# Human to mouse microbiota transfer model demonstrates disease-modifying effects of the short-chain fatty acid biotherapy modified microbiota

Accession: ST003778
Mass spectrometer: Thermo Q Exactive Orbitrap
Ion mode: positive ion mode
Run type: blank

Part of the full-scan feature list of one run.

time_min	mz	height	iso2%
13.28	696.820	1.7e5	-
13.28	472.378	8.8e4	-
13.28	206.103	8.7e4	-
13.29	1147.733	1.1e5	-
13.29	261.122	1.1e5	-
13.31	120.102	2.2e5	-
13.31	140.035	1.4e5	-
13.31	340.189	1.4e5	-
13.31	105.954	1.0e5	-
13.31	381.904	9.5e4	-
13.31	210.112	8.9e4	-
13.32	212.060	2.0e5	-
13.34	122.007	3.7e5	-
13.34	379.238	1.1e5	-
13.36	212.129	3.5e5	-
13.36	128.940	2.4e5	-
13.36	340.328	2.3e5	-
13.37	100.112	1.8e5	-
13.37	462.350	1.3e5	-
13.37	413.791	1.1e5	-
13.37	180.103	1.1e5	-
13.37	242.143	1.1e5	-
13.37	90.055	1.1e5	-
13.37	360.182	9.9e4	-
13.39	86.097	1.4e5	-
13.39	621.384	1.1e5	-
13.40	161.092	3.4e5	-
13.40	150.055	2.0e5	-
13.40	250.190	1.4e5	-
13.40	453.410	1.3e5	-
13.40	270.896	1.1e5	-
13.40	527.887	1.1e5	-
13.40	235.118	1.1e5	-
13.42	452.357	1.2e5	-
13.42	183.066	8.9e4	-
13.43	302.565	1.4e5	-
13.43	1063.750	1.2e5	-
13.43	252.916	9.8e4	-
13.43	146.093	9.4e4	-
13.43	342.136	9.2e4	-
13.43	242.187	8.9e4	-
13.45	128.973	2.7e5	-
13.45	465.187	1.2e5	-
13.45	265.239	1.0e5	-
13.45	373.258	9.8e4	-
13.45	172.128	9.2e4	-
13.45	123.045	9.0e4	-
13.47	172.097	1.1e5	-
13.47	212.015	9.4e4	-
13.47	195.114	9.3e4	-
13.47	272.096	9.2e4	-
13.48	212.068	1.6e5	-
13.48	579.866	1.1e5	-
13.48	251.162	1.0e5	-
13.50	336.229	1.2e5	-
13.50	789.821	1.1e5	-
13.50	352.877	9.4e4	-
13.51	173.123	3.0e5	-
13.51	257.150	1.9e5	-
13.51	166.108	1.6e5	-
13.51	456.352	1.1e5	-
13.51	146.106	1.0e5	-
13.51	464.848	9.8e4	-
13.51	234.931	8.8e4	-
13.53	100.039	1.3e5	-
13.53	210.112	1.0e5	-
13.53	129.103	9.4e4	-
13.54	129.066	1.2e5	-
13.56	212.139	1.5e5	-
13.56	132.066	1.4e5	-
13.57	285.743	9.6e4	-
13.57	285.228	8.7e4	-
13.59	130.134	1.3e5	-
13.59	240.145	1.3e5	-
13.59	392.288	1.2e5	-
13.59	277.117	9.6e4	-
13.59	172.128	8.8e4	-
13.61	212.079	2.1e5	-
13.61	212.123	2.0e5	-
13.61	340.316	1.8e5	-
13.61	113.071	1.2e5	-
13.61	236.114	1.2e5	-
13.61	1220.722	1.1e5	-
13.61	398.229	1.0e5	-
13.61	172.170	1.0e5	-
13.61	215.176	9.0e4	-
13.62	652.760	9.1e4	-
13.64	340.192	1.9e5	-
13.64	297.145	1.2e5	-
13.64	130.081	8.9e4	-
13.64	307.213	8.9e4	-
13.65	212.058	3.0e5	-
13.65	373.259	1.1e5	-
13.65	216.124	8.8e4	-
13.67	252.145	2.5e5	-
13.67	198.077	1.4e5	-
13.68	128.964	1.9e5	-
13.68	464.842	1.5e5	-
13.68	228.123	1.4e5	-
13.68	682.823	1.1e5	-
